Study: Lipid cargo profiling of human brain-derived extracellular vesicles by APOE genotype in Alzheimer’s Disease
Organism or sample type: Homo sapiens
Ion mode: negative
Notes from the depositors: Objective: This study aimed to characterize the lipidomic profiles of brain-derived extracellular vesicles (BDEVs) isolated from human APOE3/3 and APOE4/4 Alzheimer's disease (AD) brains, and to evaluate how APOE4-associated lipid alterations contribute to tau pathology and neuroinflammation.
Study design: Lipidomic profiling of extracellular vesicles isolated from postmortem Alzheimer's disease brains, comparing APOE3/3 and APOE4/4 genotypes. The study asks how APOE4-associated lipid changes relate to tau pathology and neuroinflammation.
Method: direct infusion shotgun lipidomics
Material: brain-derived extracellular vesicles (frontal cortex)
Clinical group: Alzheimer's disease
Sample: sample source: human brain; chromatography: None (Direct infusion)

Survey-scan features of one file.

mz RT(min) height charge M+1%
752.502 0.79 1.3e5 - -
833.649 0.79 1.2e5 - -
796.601 0.79 1.1e5 - -
792.556 0.80 1.7e5 - -
906.660 0.80 1.1e5 - -
712.989 0.81 1.4e5 - -
632.205 0.82 1.1e5 - -
596.358 0.85 1.2e5 - -
876.652 0.86 1.3e5 - -
742.499 0.87 1.1e5 - -
658.573 0.87 1.0e5 - -
660.554 0.87 1.0e5 - -
780.570 0.88 2.3e5 - -
848.656 0.88 1.9e5 - -
799.567 0.88 1.4e5 - -
845.612 0.88 1.3e5 - -
822.634 0.88 1.1e5 - -
770.365 0.88 1.1e5 - -
766.517 0.89 8.7e5 - -
752.560 0.89 1.7e5 - -
832.609 0.89 1.4e5 - -
737.511 0.89 1.3e5 - -
940.831 0.89 1.1e5 - -
896.494 0.89 1.1e5 - -
870.515 0.89 1.0e5 - -
868.536 0.89 9.9e4 - -
651.477 0.90 1.2e5 - -
841.537 0.90 1.1e5 - -
763.511 0.90 1.0e5 - -
582.438 0.93 1.2e5 - -
807.538 0.96 1.1e5 - -
792.555 0.97 1.9e5 - -
876.589 0.97 1.1e5 - -
729.528 0.97 1.0e5 - -
659.539 0.99 1.1e5 - -
788.583 0.99 1.1e5 - -
965.562 0.99 1.1e5 - -
821.569 1.00 4.0e5 - -
859.535 1.00 1.5e5 1 58
842.550 1.00 1.4e5 - -
811.569 1.00 1.3e5 - -
854.521 1.00 1.3e5 - -
769.503 1.00 1.0e5 - -
725.478 1.02 1.0e5 - -
790.538 1.05 2.6e5 - -
737.511 1.05 1.3e5 - -
757.504 1.05 1.3e5 - -
772.535 1.05 1.2e5 - -
906.660 1.05 1.1e5 - -
826.490 1.05 1.5e5 - -
891.690 1.05 1.1e5 - -
769.572 1.05 1.0e5 - -
602.530 1.06 1.2e5 - -
627.477 1.06 1.1e5 - -
752.535 1.06 9.8e4 - -
781.538 1.08 1.4e5 - -
845.538 1.08 1.1e5 - -
850.648 1.09 2.5e5 - -
643.556 1.09 1.1e5 - -
866.521 1.09 1.1e5 - -
698.605 1.09 1.0e5 - -
874.675 1.10 1.0e5 - -
943.806 1.12 1.1e5 - -
861.680 1.12 1.0e5 - -
806.547 1.14 5.5e5 - -
796.562 1.14 5.0e5 - -
588.495 1.14 3.2e5 - -
798.564 1.14 2.6e5 - -
792.556 1.14 2.2e5 - -
762.507 1.14 2.0e5 - -
846.623 1.14 1.8e5 - -
826.559 1.14 1.8e5 - -
754.577 1.14 1.7e5 - -
949.531 1.14 1.6e5 - -
870.661 1.14 1.4e5 - -
619.417 1.14 1.3e5 - -
780.591 1.14 1.3e5 - -
724.530 1.14 1.2e5 - -
872.567 1.14 1.2e5 - -
614.311 1.14 1.2e5 - -
788.583 1.14 1.2e5 - -
674.269 1.14 1.2e5 - -
878.631 1.14 1.1e5 - -
851.564 1.14 1.1e5 - -
781.573 1.14 1.1e5 - -
681.524 1.14 1.0e5 - -
890.603 1.19 1.4e5 - -
807.537 1.19 1.2e5 - -
752.560 1.19 1.4e5 - -
712.989 1.21 1.6e5 - -
826.679 1.21 1.1e5 - -
847.627 1.21 1.0e5 - -
763.512 1.21 9.8e4 - -
737.494 1.22 1.2e5 - -
752.534 1.24 1.0e5 - -
751.549 1.25 5.4e5 - -
918.670 1.25 3.1e5 - -
798.532 1.25 1.5e5 - -
830.630 1.25 1.4e5 - -
812.510 1.25 1.4e5 - -
872.532 1.25 1.4e5 - -
906.660 1.25 1.1e5 - -
841.537 1.25 1.1e5 - -
844.564 1.26 4.8e5 - -
763.554 1.26 3.7e5 - -
832.516 1.26 1.8e5 - -
827.521 1.26 1.8e5 - -
792.555 1.26 1.5e5 1 71
686.605 1.26 1.4e5 - -
562.316 1.26 1.3e5 - -
745.523 1.26 1.3e5 - -
806.571 1.26 1.3e5 - -
854.521 1.26 1.3e5 - -
659.539 1.26 1.2e5 - -
851.529 1.26 1.1e5 - -
870.625 1.26 1.1e5 - -
902.547 1.26 1.1e5 - -
557.308 1.26 1.1e5 - -
870.515 1.26 1.1e5 - -
603.477 1.26 1.0e5 - -
725.514 1.26 9.7e4 - -
724.989 1.29 1.3e5 - -
587.319 1.29 1.1e5 - -
726.503 1.30 2.2e5 - -
659.243 1.30 1.2e5 - -
779.544 1.30 1.0e5 - -
763.570 1.34 2.5e5 - -
631.545 1.34 2.4e5 - -
596.358 1.34 1.1e5 - -
602.530 1.34 1.0e5 - -
820.486 1.34 9.9e4 - -
687.274 1.34 9.7e4 - -
817.536 1.35 2.5e5 - -
790.538 1.35 2.5e5 - -
713.495 1.35 2.4e5 - -
749.534 1.35 2.1e5 - -
558.333 1.35 1.6e5 - -
688.267 1.35 1.6e5 - -
724.487 1.35 1.3e5 - -
711.627 1.35 1.2e5 - -
851.565 1.35 1.2e5 - -
856.645 1.35 1.2e5 - -
600.533 1.35 1.2e5 - -
770.365 1.35 1.2e5 - -
836.946 1.35 1.0e5 - -
764.538 1.35 1.0e5 - -
745.523 1.35 1.0e5 - -
715.306 1.35 1.0e5 - -
805.544 1.35 9.7e4 - -
700.502 1.36 2.0e5 - -
620.943 1.36 1.5e5 - -
619.417 1.36 1.2e5 - -
631.509 1.36 9.9e4 - -
779.562 1.39 1.0e5 - -
823.567 1.40 1.2e5 - -
725.997 1.45 1.9e5 - -
826.679 1.45 1.2e5 - -
620.944 1.45 1.0e5 - -
752.560 1.46 1.4e5 - -
795.520 1.49 1.1e5 - -
794.548 1.53 9.5e6 1 49
848.638 1.53 1.4e6 - -
849.644 1.53 1.3e6 - -
683.595 1.53 1.2e6 - -
767.567 1.53 1.0e6 - -
876.671 1.53 7.3e5 - -
875.659 1.53 4.3e5 1 37
873.680 1.53 3.3e5 - -
888.566 1.53 3.0e5 - -
875.679 1.53 2.4e5 - -
764.522 1.53 2.2e5 1 66
886.655 1.53 1.3e5 - -
876.590 1.53 1.2e5 - -
890.670 1.53 1.1e5 - -
874.584 1.53 1.1e5 - -
891.671 1.53 1.0e5 - -
768.533 1.53 4.2e6 - -
862.655 1.53 3.1e6 1 59
860.640 1.53 2.9e6 1 51
844.645 1.53 2.8e6 - -
822.580 1.53 1.9e6 1 53
847.647 1.53 1.6e6 - -
770.530 1.53 1.4e6 - -
797.549 1.53 1.3e6 - -
858.661 1.53 8.4e5 - -
793.601 1.53 7.9e5 1 45
834.624 1.53 7.9e5 - -
737.538 1.53 7.1e5 - -
762.567 1.53 6.0e5 - -
656.576 1.53 3.3e5 - -
573.485 1.53 3.2e5 - -
793.536 1.53 3.0e5 - -
836.621 1.53 2.7e5 - -
710.623 1.53 2.4e5 - -
922.659 1.53 2.4e5 - -
680.512 1.53 2.3e5 - -
670.592 1.53 2.3e5 - -
742.334 1.53 1.9e5 - -
826.560 1.53 1.6e5 - -
833.649 1.53 1.6e5 - -
727.530 1.53 1.3e5 - -
769.572 1.53 1.3e5 - -
781.574 1.53 1.0e5 - -
725.478 1.53 1.0e5 - -
769.504 1.53 9.8e4 - -
739.534 1.56 1.9e5 - -
739.005 1.56 1.0e5 - -
736.507 1.58 3.1e5 - -
918.671 1.58 3.0e5 - -
802.522 1.58 2.9e5 - -
768.516 1.58 2.8e5 1 30
620.943 1.58 1.2e5 - -
889.582 1.58 1.1e5 - -
632.205 1.58 1.0e5 - -
916.619 1.58 9.8e4 - -
846.660 1.59 6.2e5 - -
825.580 1.59 3.3e5 - -
790.538 1.59 2.5e5 - -
890.688 1.59 2.0e5 - -
818.550 1.59 1.7e5 - -
808.528 1.59 1.4e5 - -
851.660 1.59 1.2e5 - -
890.603 1.59 1.1e5 - -
823.567 1.59 9.9e4 - -
849.662 1.60 4.1e5 - -
779.544 1.60 9.7e4 - -
766.573 1.60 1.8e6 - -
767.521 1.60 3.9e5 - -
861.663 1.60 3.5e5 - -
858.626 1.60 2.2e5 - -
906.660 1.60 1.1e5 - -
943.805 1.61 1.1e5 - -
968.946 1.61 1.1e5 - -
836.946 1.65 1.0e5 - -
845.612 1.67 1.1e5 - -
804.539 1.67 1.1e5 - -
891.689 1.68 1.1e5 - -
795.573 1.70 1.0e5 - -
752.561 1.76 1.5e5 - -
659.243 1.79 1.0e5 - -
847.627 1.82 1.3e5 - -
845.648 1.83 1.5e6 1 51
835.628 1.83 5.2e5 - -
768.569 1.83 4.9e5 - -
684.607 1.83 4.5e5 - -
852.507 1.83 2.3e5 1 45
891.671 1.83 1.3e5 - -
589.498 1.83 1.2e5 - -
619.918 1.84 1.1e5 - -
877.675 1.87 4.7e5 - -
859.664 1.87 4.7e5 - -
863.640 1.87 4.3e5 - -
850.648 1.87 2.4e5 - -
857.542 1.87 9.9e4 - -
765.569 1.87 3.5e6 - -
796.545 1.87 2.7e6 - -
888.670 1.87 7.7e5 1 66
874.655 1.87 7.1e5 - -
771.534 1.87 6.1e5 - -
740.502 1.87 3.7e5 - -
738.541 1.87 3.2e5 - -
842.629 1.87 2.9e5 - -
701.532 1.87 2.7e5 - -
832.645 1.87 2.4e5 - -
822.564 1.87 2.2e5 1 55
850.667 1.87 1.4e5 - -
837.624 1.87 1.3e5 - -
889.582 1.87 1.2e5 - -
906.660 1.87 1.1e5 - -
769.519 1.87 9.9e4 - -
796.562 1.88 4.5e5 - -
845.568 1.88 2.7e5 - -
909.641 1.88 2.1e5 - -
752.561 1.88 1.7e5 1 45
742.498 1.88 1.7e5 - -
879.671 1.88 1.5e5 - -
737.511 1.88 1.5e5 - -
681.504 1.88 1.3e5 - -
739.005 1.88 1.3e5 - -
781.573 1.88 1.3e5 - -
845.539 1.88 1.1e5 - -
819.519 1.88 1.1e5 - -
763.511 1.88 1.1e5 - -
764.538 1.88 1.0e5 - -
870.660 1.88 1.0e5 - -
715.004 1.88 1.0e5 - -
872.676 1.90 6.3e5 - -
850.637 1.90 4.0e5 - -
847.664 1.90 2.9e5 - -
859.534 1.90 1.8e5 1 48
860.657 1.90 1.6e5 - -
772.536 1.90 1.3e5 - -
812.509 1.90 1.2e5 - -
792.555 1.91 2.0e5 - -
866.659 1.91 2.0e5 - -
818.629 1.91 1.6e5 - -
848.656 1.93 1.8e5 - -
859.531 1.94 9.7e4 - -
843.632 1.95 1.6e5 - -
853.510 1.95 1.0e5 - -
658.573 1.95 9.8e4 - -
686.605 1.96 1.5e5 - -
822.634 1.96 1.1e5 - -
575.482 1.97 1.5e5 - -
596.358 1.97 1.0e5 - -
782.569 1.97 1.0e5 - -
602.530 2.00 1.1e5 - -
826.560 2.01 1.3e5 - -
778.518 2.03 1.7e5 - -
619.417 2.04 1.3e5 - -
620.944 2.04 1.1e5 - -
724.530 2.04 1.0e5 - -
870.624 2.05 1.0e5 - -
685.592 2.08 3.9e5 - -
780.535 2.08 2.5e5 - -
788.583 2.08 1.2e5 - -
902.548 2.08 1.0e5 - -
805.522 2.08 9.9e4 - -
862.637 2.08 5.4e5 - -
796.562 2.08 5.0e5 - -
851.640 2.08 3.1e5 - -
861.680 2.08 1.4e5 - -
847.628 2.08 1.0e5 - -
851.529 2.08 1.0e5 - -
856.645 2.08 1.0e5 - -
853.510 2.08 9.7e4 - -
911.566 2.10 1.3e5 - -
741.505 2.11 2.0e5 - -
859.533 2.11 1.6e5 - -
752.559 2.11 1.6e5 - -
808.528 2.11 1.2e5 - -
890.670 2.11 1.2e5 - -
899.531 2.11 1.1e5 - -
781.573 2.11 1.0e5 - -
842.935 2.11 9.8e4 - -
870.515 2.11 9.7e4 - -
724.487 2.12 1.2e5 - -
795.573 2.12 1.1e5 - -
848.656 2.13 2.0e5 - -
874.675 2.13 1.4e5 - -
643.556 2.13 1.4e5 - -
835.648 2.13 1.3e5 - -
841.537 2.13 9.9e4 - -
878.668 2.19 2.1e5 - -
752.560 2.19 1.3e5 - -
715.572 2.19 1.0e5 - -
821.632 2.20 2.0e5 - -
795.598 2.20 1.8e5 1 72
870.660 2.20 1.1e5 - -
754.518 2.20 1.1e5 - -
842.550 2.21 1.1e5 - -
725.478 2.21 1.1e5 - -
850.648 2.23 2.1e5 - -
619.918 2.23 1.0e5 - -
631.509 2.23 9.9e4 - -
565.440 2.24 2.6e5 - -
764.560 2.24 2.5e5 - -
919.676 2.24 1.8e5 - -
807.504 2.24 1.3e5 - -
795.573 2.24 1.2e5 - -
603.477 2.24 1.1e5 - -
781.574 2.24 1.1e5 - -
828.578 2.24 1.1e5 - -
656.512 2.24 1.1e5 - -
692.944 2.24 1.0e5 - -
823.567 2.24 1.0e5 - -
870.625 2.24 1.0e5 - -
725.940 2.24 1.0e5 - -
960.937 2.25 1.2e5 - -
780.591 2.25 1.1e5 - -
674.269 2.25 1.1e5 - -
900.527 2.25 1.0e5 - -
796.562 2.26 3.6e5 - -
790.538 2.26 2.4e5 - -
872.568 2.27 1.0e5 - -
739.005 2.27 9.9e4 - -
770.365 2.28 9.8e4 - -
826.490 2.28 1.1e5 - -
742.941 2.30 1.2e5 - -
724.487 2.30 1.1e5 - -
859.535 2.31 1.5e5 - -
557.308 2.31 9.9e4 - -
769.573 2.35 1.2e5 - -
660.555 2.35 1.1e5 - -
872.641 2.35 9.8e4 - -
752.559 2.35 1.4e5 - -
968.946 2.36 1.1e5 - -
754.517 2.39 9.9e4 - -
850.648 2.40 2.0e5 - -
790.538 2.40 1.7e5 - -
796.562 2.47 3.8e5 - -
589.498 2.47 1.2e5 - -
761.554 2.47 1.1e5 - -
752.560 2.48 1.4e5 - -
819.493 2.48 1.0e5 - -
842.935 2.48 1.0e5 - -
792.557 2.49 1.4e5 - -
725.514 2.49 1.1e5 - -
752.534 2.49 1.0e5 - -
576.955 2.49 9.8e4 - -
